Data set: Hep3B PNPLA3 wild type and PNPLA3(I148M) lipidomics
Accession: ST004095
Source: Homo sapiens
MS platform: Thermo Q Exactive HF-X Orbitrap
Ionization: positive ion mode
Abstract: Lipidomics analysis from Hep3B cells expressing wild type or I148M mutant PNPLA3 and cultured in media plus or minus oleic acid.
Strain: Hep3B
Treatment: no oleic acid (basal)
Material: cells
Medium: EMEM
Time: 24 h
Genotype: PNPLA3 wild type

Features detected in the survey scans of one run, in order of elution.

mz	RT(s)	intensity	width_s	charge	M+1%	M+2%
1531.4308	1303	1.1e6	8	1	132	-
663.6077	1303	9.5e5	8	-	-	-
972.8946	1304	6.0e6	9	1	66	-
1317.2980	1304	5.7e6	4	1	50	-
1316.2958	1304	4.1e6	4	-	-	-
1300.2623	1304	3.1e6	5	-	-	-
680.6335	1304	3.0e6	4	-	-	-
1302.2707	1304	1.4e6	4	-	-	-
696.6070	1304	7.5e5	6	-	-	-
674.6707	1305	4.8e6	5	-	-	-
1982.9240	1305	3.4e6	4	-	-	-
214.4230	1305	2.2e6	15	-	-	-
327.3043	1305	1.7e6	5	-	-	-
1950.8623	1305	1.4e6	4	-	-	-
207.2105	1305	1.2e6	6	-	-	-
220.5432	1305	1.0e6	4	-	-	-
302.7899	1305	9.4e5	11	-	-	-
249.2574	1305	8.8e5	5	-	-	-
231.2103	1305	8.4e5	5	-	-	-
259.2418	1306	6.4e6	6	1	19	-
1309.2511	1306	6.0e6	5	1	85	41
229.1950	1306	5.0e6	5	1	24	-
247.2417	1306	4.4e6	6	1	23	-
233.2262	1306	4.2e6	5	1	19	-
273.2574	1306	4.1e6	5	1	21	-
371.4359	1306	3.8e6	4	-	-	-
367.2842	1306	3.4e6	5	-	-	-
203.1794	1306	3.4e6	6	-	-	-
217.1949	1306	2.9e6	6	-	-	-
313.2886	1306	2.7e6	5	-	-	-
261.2574	1306	2.6e6	5	-	-	-
245.2260	1306	2.0e6	5	-	-	-
255.2104	1306	1.5e6	5	-	-	-
221.2261	1306	1.5e6	6	-	-	-
205.1949	1306	1.4e6	6	-	-	-
651.6071	1306	1.3e6	6	-	-	-
386.3774	1306	1.3e6	5	-	-	-
285.2573	1306	1.3e6	5	-	-	-
368.2790	1306	1.2e6	4	-	-	-
372.4474	1306	1.1e6	4	-	-	-
658.6506	1306	1.0e6	7	-	-	-
219.8721	1306	9.3e5	4	-	-	-
681.5947	1306	7.5e5	43	-	-	-
739.5733	1306	5.6e5	14	-	-	-
1302.2056	1307	4.7e6	4	1	107	61
201.1637	1307	4.0e6	5	-	-	-
219.2106	1307	3.6e6	6	1	21	-
673.5887	1307	2.9e6	5	1	46	-
1352.2931	1307	2.0e6	7	1	85	44
1331.2273	1307	2.0e6	7	1	115	-
299.2730	1307	1.9e6	5	-	-	-
219.7604	1307	1.4e6	4	-	-	-
271.2417	1307	1.1e6	4	-	-	-
235.2418	1307	1.1e6	5	-	-	-
219.6490	1307	1.0e6	4	-	-	-
241.1947	1307	7.1e5	7	-	-	-
218.9778	1307	1.2e6	4	-	-	-
219.0894	1307	8.9e5	4	-	-	-
218.8665	1307	6.9e5	4	-	-	-
743.6408	1307	5.2e5	20	-	-	-
1345.2505	1308	5.4e6	6	1	128	68
1324.1826	1308	2.9e6	5	1	115	-
982.8796	1308	9.7e5	4	-	-	-
724.6597	1308	8.9e5	4	-	-	-
689.5631	1308	8.8e5	5	-	-	-
509.4747	1308	6.4e5	23	-	-	-
694.6493	1309	6.2e6	5	1	62	20
998.9101	1309	1.4e6	4	1	52	-
925.8191	1309	1.3e6	4	-	-	-
381.3514	1309	6.7e5	9	-	-	-
952.8380	1309	4.9e5	4	-	-	-
1943.8196	1310	5.0e6	4	1	140	107
1951.8743	1310	2.1e6	3	1	73	-
1276.1911	1310	2.0e6	4	-	-	-
680.4800	1310	1.7e6	26	-	-	-
1062.9420	1310	1.1e6	4	-	-	-
659.5132	1310	4.9e5	192	-	-	-
1300.2623	1311	5.9e6	4	1	102	43
1925.8586	1311	2.5e6	3	1	76	42
1036.9254	1311	2.1e6	13	1	90	-
424.3630	1311	4.8e5	55	-	-	-
760.6721	1312	1.1e6	34	-	-	-
1005.8571	1312	9.6e5	48	-	-	-
403.2325	1312	6.4e5	19	-	-	-
388.3412	1312	4.7e5	10	-	-	-
1896.7538	1313	4.5e6	6	1	160	109
1272.1546	1313	4.2e6	6	1	100	43
210.3059	1313	4.1e6	4	-	-	-
1931.8178	1313	3.5e6	5	1	138	95
210.4174	1313	3.2e6	4	-	-	-
210.1944	1313	2.8e6	4	3	51	-
993.9363	1313	2.4e6	5	1	71	28
313.2886	1313	2.1e6	5	1	29	-
210.3124	1313	1.7e6	4	-	-	-
301.2886	1313	1.6e6	9	1	22	-
210.4238	1313	1.4e6	4	-	-	-
737.6955	1313	1.4e6	5	1	60	58
210.2009	1313	1.3e6	4	3	46	-
723.5113	1313	1.2e6	12	1	51	-
369.3948	1313	1.2e6	4	-	-	-
288.2763	1313	1.1e6	4	-	-	-
698.6452	1313	1.0e6	6	-	-	-
1290.2085	1313	9.0e5	5	1	90	-
647.5726	1313	6.0e5	4	-	-	-
625.5913	1313	5.5e5	4	-	-	-
210.6408	1313	5.4e5	4	-	-	-
615.4870	1313	5.3e5	220	-	-	-
591.5706	1313	5.1e5	8	-	-	-
607.3901	1313	5.0e5	11	-	-	-
726.6911	1314	9.5e5	90	-	-	-
663.4532	1314	3.9e6	33	1	56	14
751.6359	1314	3.0e6	4	1	51	-
724.6044	1314	2.9e6	86	-	-	-
864.8375	1314	1.8e6	7	1	69	-
850.7850	1314	1.8e6	5	-	-	-
878.8168	1314	1.6e6	5	-	-	-
876.8008	1314	1.6e6	5	-	-	-
273.1847	1314	1.1e6	20	-	-	-
420.3184	1314	9.9e5	25	-	-	-
1995.8522	1314	7.5e5	6	1	130	-
672.5254	1314	7.2e5	58	-	-	-
899.8027	1314	7.0e5	7	-	-	-
1288.1303	1314	6.9e5	4	1	88	-
822.7537	1314	6.1e5	12	-	-	-
731.6651	1314	5.2e5	8	-	-	-
703.5396	1314	4.9e5	22	-	-	-
1008.8953	1315	3.0e6	4	1	66	-
729.6592	1315	2.4e6	229	-	-	-
658.5099	1315	1.4e6	224	-	-	-
1906.8032	1315	1.3e6	6	1	61	-
391.2836	1315	1.3e6	32	-	-	-
838.8217	1315	1.3e6	4	1	49	-
1377.2254	1315	7.7e5	4	-	-	-
386.3415	1315	6.2e5	15	-	-	-
468.3893	1315	5.9e5	19	-	-	-
1010.9098	1316	4.3e6	11	-	-	-
991.8645	1316	3.8e6	5	1	65	18
1007.8410	1316	9.8e5	5	1	70	-
256.2633	1316	8.7e5	45	-	-	-
1281.2176	1317	2.4e6	5	1	73	35
313.3210	1317	1.9e6	254	-	-	-
1042.9356	1317	1.4e6	6	1	87	-
1016.9198	1318	5.7e6	5	1	65	25
687.6297	1318	4.5e6	11	1	41	-
981.8231	1318	4.1e6	5	1	58	19
577.5185	1318	2.6e6	5	1	42	-
1903.7560	1318	1.9e6	4	1	109	95
1002.9416	1318	1.3e6	5	1	90	-
969.6656	1318	1.1e6	8	-	-	-
890.8539	1318	9.1e5	4	1	52	-
1001.9175	1318	8.0e5	6	-	-	-
743.6776	1318	6.0e5	194	-	-	-
246.2425	1318	5.3e5	17	-	-	-
600.4679	1319	1.0e6	190	-	-	-
952.2433	1319	9.9e5	8	-	-	-
1335.2651	1319	8.5e5	4	1	80	-
761.6976	1319	7.6e5	5	-	-	-
953.2334	1319	7.1e5	4	-	-	-
970.6816	1319	6.9e5	5	-	-	-
1605.4535	1319	6.7e5	5	-	-	-
659.5991	1319	6.6e5	15	-	-	-
397.3826	1319	6.6e5	5	-	-	-
732.5495	1319	6.4e5	195	-	-	-
661.6125	1320	6.1e6	7	1	44	6
1295.2342	1320	5.0e6	4	1	105	53
551.5033	1320	2.2e6	6	1	41	-
1877.7415	1320	1.9e6	4	1	103	76
1934.8397	1320	1.8e6	4	1	87	-
1310.2533	1320	1.6e6	4	1	62	-
338.3414	1320	1.6e6	223	-	-	-
656.6338	1320	1.2e6	4	-	-	-
1278.2069	1320	1.2e6	4	1	83	46
384.3255	1320	1.2e6	187	1	31	-
926.5771	1320	1.1e6	5	-	-	-
943.2913	1320	1.0e6	11	-	-	-
1599.4958	1320	9.9e5	4	1	90	58
1301.1928	1320	7.8e5	4	-	-	-
927.5679	1320	6.4e5	8	-	-	-
944.3101	1320	6.2e5	4	-	-	-
228.1957	1320	6.0e5	6	-	-	-
231.0931	1320	6.0e5	15	-	-	-
1321.2497	1321	4.1e6	6	1	93	53
666.6014	1321	1.8e6	187	-	-	-
1851.7259	1321	1.1e6	8	-	-	-
1959.8517	1321	9.3e5	4	1	125	61
935.9711	1321	9.2e5	6	-	-	-
1574.4833	1321	7.8e5	5	-	-	-
935.7935	1321	6.9e5	7	-	-	-
1266.1314	1321	6.5e5	8	-	-	-
760.6936	1321	6.2e5	14	-	-	-
214.4187	1321	5.8e5	14	-	-	-
1579.4371	1321	5.4e5	4	-	-	-
1062.9468	1321	5.4e5	8	-	-	-
990.9052	1322	5.6e6	9	1	59	21
1011.9129	1322	3.3e6	11	-	-	-
777.6515	1322	1.5e6	4	1	60	-
1347.2647	1322	1.3e6	5	1	87	45
1411.2974	1322	1.1e6	4	1	103	50
633.5810	1322	1.0e6	6	1	59	-
702.5381	1322	9.3e5	200	-	-	-
